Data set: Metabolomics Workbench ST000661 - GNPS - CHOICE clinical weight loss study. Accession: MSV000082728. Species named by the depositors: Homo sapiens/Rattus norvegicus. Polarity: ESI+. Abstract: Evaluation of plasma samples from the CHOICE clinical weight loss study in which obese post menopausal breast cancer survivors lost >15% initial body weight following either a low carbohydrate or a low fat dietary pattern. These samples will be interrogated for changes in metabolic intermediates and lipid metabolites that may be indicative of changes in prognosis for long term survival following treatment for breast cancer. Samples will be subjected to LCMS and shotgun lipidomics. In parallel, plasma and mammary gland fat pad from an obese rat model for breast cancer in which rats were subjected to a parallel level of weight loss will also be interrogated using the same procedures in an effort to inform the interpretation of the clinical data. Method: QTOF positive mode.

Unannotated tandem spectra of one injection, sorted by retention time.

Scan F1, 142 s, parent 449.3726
183.043; I=131
254.976; I=119
295.193; I=38
346.305; I=28
377.214; I=375
391.371; I=44
428.757; I=857
428.786; I=31
431.019; I=62
449.375; I=999

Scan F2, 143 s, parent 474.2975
116.971; I=20
177.011; I=24
279.099; I=61
280.251; I=76
295.195; I=16
306.294; I=32
354.231; I=103
431.259; I=412
433.161; I=19
474.297; I=999

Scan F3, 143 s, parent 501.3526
223.046; I=15
321.024; I=27
377.096; I=52
433.152; I=173
483.378; I=11
501.355; I=999

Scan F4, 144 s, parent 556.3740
104.108; I=43
184.073; I=29
201.115; I=18
217.012; I=25
283.261; I=21
377.098; I=55
496.251; I=38
497.300; I=253
498.327; I=38
506.363; I=29
507.371; I=38
515.206; I=29
515.306; I=29
526.281; I=19
539.212; I=10
539.345; I=20
539.368; I=142
556.369; I=999

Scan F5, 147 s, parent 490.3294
275.272; I=23
317.308; I=13
318.313; I=232
318.332; I=31
336.327; I=185
416.290; I=14
472.302; I=23
472.326; I=96
488.772; I=31
490.329; I=999

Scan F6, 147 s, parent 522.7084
104.107; I=582
184.072; I=947
192.961; I=207
500.827; I=999
504.340; I=445

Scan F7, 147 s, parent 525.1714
86.098; I=62
104.108; I=227
125.000; I=103
184.073; I=999
185.076; I=110
258.112; I=37
341.306; I=81
447.289; I=30
506.360; I=365
507.363; I=332
522.710; I=59
525.173; I=31

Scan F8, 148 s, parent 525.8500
86.098; I=52
104.109; I=228
105.112; I=59
125.000; I=113
166.065; I=31
184.074; I=999
185.077; I=311
342.308; I=59
448.289; I=31
507.363; I=493
523.716; I=50

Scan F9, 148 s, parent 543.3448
86.101; I=15
104.108; I=102
162.946; I=25
184.073; I=13
240.102; I=16
316.949; I=14
323.225; I=10
341.305; I=35
447.215; I=12
447.285; I=18
459.221; I=39
503.242; I=20
504.803; I=13
506.286; I=19
506.362; I=150
513.808; I=68
541.623; I=22
543.344; I=999

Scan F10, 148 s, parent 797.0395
104.107; I=56
184.072; I=52
285.207; I=11
341.303; I=9
460.101; I=11
487.282; I=19
487.296; I=19
501.159; I=15
506.361; I=70
523.477; I=12
524.368; I=205
546.347; I=66
546.373; I=16
548.362; I=12
626.324; I=17
785.426; I=14
794.536; I=10
797.037; I=999

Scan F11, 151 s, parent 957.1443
104.109; I=78
184.074; I=66
341.300; I=16
487.279; I=87
506.363; I=14
546.352; I=424
562.325; I=18
786.479; I=13
816.017; I=212
901.459; I=42
937.522; I=18
957.146; I=999

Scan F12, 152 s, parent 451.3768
57.072; I=111
59.067; I=85
71.092; I=163
151.075; I=294
165.090; I=236
175.019; I=49
177.089; I=98
207.144; I=79
233.151; I=84
251.041; I=117
251.066; I=233
307.227; I=161
317.246; I=98
321.214; I=165
321.250; I=66
335.259; I=101
391.325; I=73
451.382; I=999

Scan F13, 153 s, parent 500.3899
157.122; I=113
176.094; I=300
199.169; I=255
255.228; I=217
289.286; I=77
325.303; I=839
325.317; I=408
441.985; I=999
483.368; I=99

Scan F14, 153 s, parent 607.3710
95.090; I=271
104.118; I=121
184.074; I=953
185.077; I=108
195.030; I=305
217.019; I=801
218.024; I=234
222.012; I=236
325.011; I=143
325.207; I=868
341.146; I=146
343.210; I=294
365.265; I=303
413.184; I=161
413.299; I=161
506.363; I=357
524.371; I=999
547.360; I=557

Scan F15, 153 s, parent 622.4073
104.108; I=88
125.000; I=14
162.947; I=34
184.073; I=253
323.222; I=26
443.228; I=18
447.219; I=53
459.216; I=58
503.245; I=84
506.294; I=112
521.263; I=23
548.321; I=20
562.315; I=181
563.309; I=159
563.338; I=29
620.349; I=22
620.421; I=13
622.401; I=999

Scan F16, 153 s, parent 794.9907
104.108; I=78
487.279; I=264
512.787; I=17
524.370; I=17
544.611; I=23
546.352; I=548
549.496; I=17
550.405; I=26
562.315; I=41
592.880; I=18
653.883; I=19
733.824; I=27
733.908; I=188
764.365; I=54
764.396; I=20
764.441; I=118
794.988; I=999

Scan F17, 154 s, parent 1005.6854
504.308; I=43
524.369; I=999
883.477; I=81
944.528; I=135
1005.682; I=517

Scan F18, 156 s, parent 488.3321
139.075; I=34
161.020; I=110
179.031; I=143
310.312; I=158
341.306; I=345
427.278; I=644
427.306; I=45
445.289; I=976
488.335; I=999

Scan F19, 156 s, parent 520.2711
136.929; I=50
161.965; I=20
192.960; I=49
195.039; I=35
321.028; I=55
323.226; I=39
377.091; I=185
403.185; I=50
433.150; I=99
459.218; I=578
477.236; I=97
478.224; I=27
479.200; I=132
489.744; I=38
503.235; I=182
503.267; I=52
511.306; I=28
520.275; I=999

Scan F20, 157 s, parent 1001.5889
341.309; I=7
459.230; I=10
464.311; I=7
482.321; I=19
582.218; I=7
582.264; I=7
600.250; I=8
613.219; I=26
643.277; I=10
879.484; I=170
897.492; I=43
915.501; I=10
940.534; I=181
941.520; I=19
958.559; I=28
983.581; I=7
998.446; I=9
1001.586; I=999

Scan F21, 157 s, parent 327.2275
55.059; I=22
62.062; I=23
62.070; I=81
63.071; I=15
95.087; I=9
99.003; I=19
133.095; I=56
152.064; I=24
284.297; I=99
285.154; I=33
309.214; I=180
310.170; I=69
327.230; I=999

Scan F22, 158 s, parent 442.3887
85.029; I=73
321.205; I=139
321.225; I=29
322.210; I=567
382.235; I=102
383.336; I=64
424.341; I=67
442.385; I=999

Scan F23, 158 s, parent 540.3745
59.066; I=42
184.071; I=150
329.312; I=201
341.302; I=204
378.192; I=161
480.191; I=999
482.330; I=546
508.369; I=125
523.406; I=284
523.430; I=505
540.366; I=193

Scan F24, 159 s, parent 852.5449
216.120; I=91
397.316; I=82
459.215; I=162
459.228; I=118
477.226; I=90
520.265; I=649
616.161; I=443
616.192; I=238
637.325; I=208
639.317; I=104
659.278; I=247
660.286; I=282
687.281; I=180
791.488; I=212
792.297; I=116
793.459; I=77
822.401; I=228
852.537; I=999

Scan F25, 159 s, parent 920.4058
133.089; I=15
521.161; I=15
594.160; I=62
602.341; I=41
616.160; I=16
636.147; I=25
638.156; I=470
638.188; I=53
638.311; I=50
656.172; I=106
920.414; I=999

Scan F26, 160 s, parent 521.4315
52.018; I=23
59.065; I=100
59.071; I=25
136.930; I=56
184.077; I=22
195.034; I=134
217.018; I=204
238.994; I=450
327.213; I=97
327.231; I=270
460.225; I=343
478.238; I=140
479.203; I=140
480.201; I=701
521.438; I=999

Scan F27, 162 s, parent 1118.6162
195.037; I=30
341.305; I=67
464.311; I=87
482.323; I=558
659.284; I=63
941.517; I=17
957.512; I=19
974.431; I=28
974.933; I=135
1087.518; I=19
1101.684; I=17
1118.613; I=999

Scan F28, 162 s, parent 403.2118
321.209; I=999
339.225; I=86
362.202; I=110
403.212; I=387

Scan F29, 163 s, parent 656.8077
337.021; I=67
393.086; I=49
525.178; I=112
526.175; I=34
527.185; I=120
581.241; I=498
582.237; I=72
583.248; I=405
637.304; I=999
637.373; I=36
638.306; I=32
639.312; I=942
640.310; I=54
648.295; I=51
654.330; I=138
656.807; I=187

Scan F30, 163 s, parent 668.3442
195.036; I=34
337.032; I=75
525.180; I=112
581.238; I=680
632.159; I=41
637.307; I=999
650.413; I=146
654.327; I=31
659.283; I=122
668.347; I=946

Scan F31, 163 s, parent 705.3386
69.048; I=210
645.153; I=62
645.321; I=93
664.268; I=63
664.299; I=126
705.337; I=999

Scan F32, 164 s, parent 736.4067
83.088; I=12
100.113; I=110
427.009; I=19
428.014; I=19
660.282; I=10
676.219; I=15
676.235; I=10
676.320; I=19
714.269; I=22
734.105; I=20
736.409; I=999

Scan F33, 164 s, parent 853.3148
217.018; I=330
659.284; I=611
853.313; I=999

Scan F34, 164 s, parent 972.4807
581.243; I=144
637.305; I=999
654.332; I=247
972.482; I=193

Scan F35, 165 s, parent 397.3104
71.085; I=53
97.067; I=21
109.065; I=101
149.023; I=71
150.023; I=103
223.146; I=10
277.034; I=35
309.312; I=12
309.322; I=37
314.986; I=25
315.231; I=25
324.325; I=299
337.292; I=39
337.310; I=77
379.303; I=27
397.311; I=999

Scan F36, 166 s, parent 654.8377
337.024; I=39
393.084; I=30
525.180; I=103
581.240; I=380
582.244; I=56
637.303; I=999
638.307; I=226

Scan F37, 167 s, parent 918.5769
282.279; I=32
525.182; I=33
581.242; I=228
637.304; I=999
918.575; I=675

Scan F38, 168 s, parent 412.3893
59.064; I=948
217.018; I=557
218.021; I=622
232.983; I=32
310.207; I=82
311.219; I=140
352.226; I=32
395.233; I=72
412.388; I=999

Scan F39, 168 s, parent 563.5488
232.987; I=145
247.240; I=79
265.251; I=76
282.281; I=999
369.282; I=46
369.298; I=96
503.235; I=588
504.260; I=48
563.551; I=244

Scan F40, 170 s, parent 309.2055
71.956; I=405
84.084; I=438
100.083; I=358
195.036; I=999
211.100; I=577
225.124; I=358
267.141; I=974

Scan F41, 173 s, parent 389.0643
116.969; I=298
134.979; I=40
195.036; I=999
371.055; I=204
389.065; I=48

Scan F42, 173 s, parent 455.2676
321.211; I=999
339.214; I=34
395.245; I=221
455.273; I=178

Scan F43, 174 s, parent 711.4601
155.009; I=7
195.034; I=12
195.052; I=12
287.166; I=35
294.318; I=207
304.168; I=34
312.326; I=36
312.360; I=21
408.297; I=18
427.007; I=12
517.342; I=13
528.369; I=95
652.347; I=25
652.370; I=53
652.384; I=108
711.452; I=999

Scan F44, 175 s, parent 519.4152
59.064; I=49
195.039; I=90
325.273; I=696
459.255; I=619
519.420; I=999

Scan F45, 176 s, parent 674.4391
184.073; I=73
557.163; I=83
614.177; I=231
616.174; I=999
674.439; I=386

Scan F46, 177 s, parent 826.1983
614.162; I=64
616.174; I=191
632.168; I=905
826.197; I=999

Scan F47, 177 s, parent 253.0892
59.065; I=369
116.969; I=745
134.979; I=62
152.990; I=34
195.037; I=999
253.091; I=87

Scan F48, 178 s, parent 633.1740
496.131; I=17
498.146; I=241
501.151; I=26
555.149; I=68
556.154; I=96
560.163; I=37
571.177; I=427
573.158; I=19
615.159; I=53
616.180; I=227
618.170; I=29
633.176; I=999

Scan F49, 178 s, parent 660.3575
116.969; I=123
134.981; I=41
195.036; I=999
466.335; I=505
619.184; I=89
660.356; I=826

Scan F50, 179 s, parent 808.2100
555.167; I=31
614.178; I=945
616.172; I=123
808.208; I=999

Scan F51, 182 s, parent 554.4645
89.062; I=45
133.086; I=59
177.111; I=29
207.032; I=34
223.064; I=88
266.999; I=65
281.050; I=79
297.081; I=26
327.202; I=38
343.322; I=24
355.070; I=203
371.100; I=287
494.223; I=37
519.146; I=33
536.423; I=25
537.147; I=27
537.434; I=427
554.461; I=999

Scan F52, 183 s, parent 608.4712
133.086; I=25
184.074; I=50
195.033; I=25
309.280; I=667
414.341; I=57
467.374; I=35
567.257; I=31
591.446; I=221
608.473; I=999

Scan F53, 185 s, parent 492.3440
81.069; I=10
116.973; I=12
125.131; I=8
155.014; I=19
195.038; I=26
214.155; I=22
320.331; I=182
338.337; I=144
390.993; I=15
406.273; I=8
418.311; I=59
451.201; I=32
457.327; I=72
474.332; I=149
474.371; I=16
475.227; I=25
492.342; I=999

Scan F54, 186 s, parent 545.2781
144.947; I=31
165.036; I=54
183.040; I=177
229.003; I=405
379.111; I=134
425.259; I=77
435.169; I=999
485.362; I=193
504.280; I=67
545.279; I=420

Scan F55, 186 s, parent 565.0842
116.969; I=41
195.036; I=271
268.951; I=32
310.995; I=62
329.006; I=154
353.044; I=37
371.054; I=999
565.083; I=85

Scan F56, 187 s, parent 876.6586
89.065; I=13
184.074; I=65
313.303; I=20
575.498; I=32
576.504; I=37
577.483; I=16
577.518; I=206
579.524; I=76
602.515; I=16
603.531; I=195
691.658; I=29
840.543; I=26
841.543; I=19
858.518; I=37
858.569; I=24
859.627; I=69
859.650; I=22
876.662; I=999

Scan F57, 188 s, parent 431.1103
116.969; I=188
134.980; I=65
195.036; I=758
237.083; I=999
431.108; I=54

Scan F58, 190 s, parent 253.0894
59.064; I=432
116.968; I=769
134.979; I=60
195.036; I=999
253.091; I=74

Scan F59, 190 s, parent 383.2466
81.072; I=31
309.208; I=170
323.226; I=999
324.233; I=87
341.240; I=87
365.309; I=106
383.248; I=256

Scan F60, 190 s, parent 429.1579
116.968; I=115
195.037; I=291
235.063; I=65
329.005; I=154
336.132; I=26
371.055; I=619
429.159; I=999

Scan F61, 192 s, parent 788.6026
184.072; I=71
309.210; I=330
310.214; I=217
383.247; I=74
384.250; I=110
401.259; I=57
402.263; I=55
443.268; I=970
444.271; I=999
603.531; I=210
616.354; I=30
636.496; I=172
654.506; I=164
727.538; I=56
728.541; I=674
770.502; I=61
771.579; I=48

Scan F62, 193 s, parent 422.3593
133.084; I=161
156.076; I=70
195.126; I=150
321.214; I=278
323.226; I=999
323.248; I=248
338.198; I=69
339.202; I=120
340.213; I=120
341.246; I=138
380.224; I=73
381.232; I=73
381.267; I=191
387.317; I=92
394.369; I=694
404.255; I=75
404.347; I=187
405.358; I=816

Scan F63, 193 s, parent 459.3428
145.977; I=17
206.003; I=12
206.998; I=12
325.184; I=10
328.291; I=37
333.148; I=21
371.196; I=28
385.191; I=11
399.317; I=19
399.330; I=48
415.316; I=69
417.298; I=12
417.363; I=18
423.319; I=30
441.237; I=10
441.329; I=22
441.351; I=24
459.343; I=999

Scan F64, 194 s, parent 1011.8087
309.210; I=65
635.492; I=32
653.502; I=35
667.518; I=999
727.540; I=148
1011.810; I=984

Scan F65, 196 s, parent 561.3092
217.018; I=999
367.283; I=62
501.277; I=124
519.286; I=31
561.307; I=274

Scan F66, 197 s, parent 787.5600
184.074; I=34
309.211; I=211
383.244; I=68
401.256; I=42
443.267; I=868
475.296; I=31
635.488; I=92
653.501; I=96
667.510; I=52
705.461; I=50
727.537; I=327
787.560; I=999

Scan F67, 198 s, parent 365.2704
195.044; I=31
323.228; I=169
324.229; I=999
342.243; I=112
342.250; I=41
365.266; I=70

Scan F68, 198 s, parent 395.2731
98.940; I=68
140.987; I=101
149.024; I=42
150.026; I=32
159.000; I=99
201.045; I=999
219.053; I=34
378.345; I=45
395.277; I=325

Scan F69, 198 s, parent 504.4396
60.083; I=80
165.092; I=45
167.072; I=48
167.086; I=46
179.069; I=36
310.226; I=83
323.225; I=177
324.227; I=167
324.246; I=53
403.356; I=546
427.351; I=118
444.272; I=205
445.367; I=112
445.394; I=37
486.364; I=52
502.806; I=40
502.864; I=53
504.441; I=999

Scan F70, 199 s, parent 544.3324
195.035; I=31
217.017; I=490
350.299; I=126
383.238; I=66
414.330; I=80
414.343; I=46
425.103; I=46
503.369; I=999
509.384; I=101
544.332; I=561

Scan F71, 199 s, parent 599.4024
195.036; I=41
219.175; I=878
220.178; I=817
221.181; I=344
314.986; I=205
457.295; I=34
517.248; I=49
535.272; I=37
539.238; I=791
582.381; I=65
599.404; I=999

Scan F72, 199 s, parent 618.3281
135.108; I=9
148.888; I=14
232.983; I=24
352.151; I=15
424.187; I=16
517.254; I=236
517.289; I=9
558.169; I=91
559.172; I=273
618.333; I=999

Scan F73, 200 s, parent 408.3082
81.020; I=134
94.028; I=87
149.024; I=49
150.091; I=50
164.106; I=108
178.121; I=128
179.126; I=53
192.134; I=69
195.036; I=110
206.150; I=146
220.166; I=94
221.175; I=739
222.181; I=63
236.163; I=44
250.177; I=999
266.174; I=311
307.249; I=312
362.304; I=281

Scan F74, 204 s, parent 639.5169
165.031; I=110
195.036; I=353
353.194; I=86
354.189; I=247
355.197; I=161
355.256; I=78
363.250; I=76
501.314; I=70
526.211; I=158
527.216; I=189
579.361; I=273
582.277; I=132
582.298; I=91
583.245; I=81
583.286; I=672
621.288; I=89
621.435; I=155
639.522; I=999
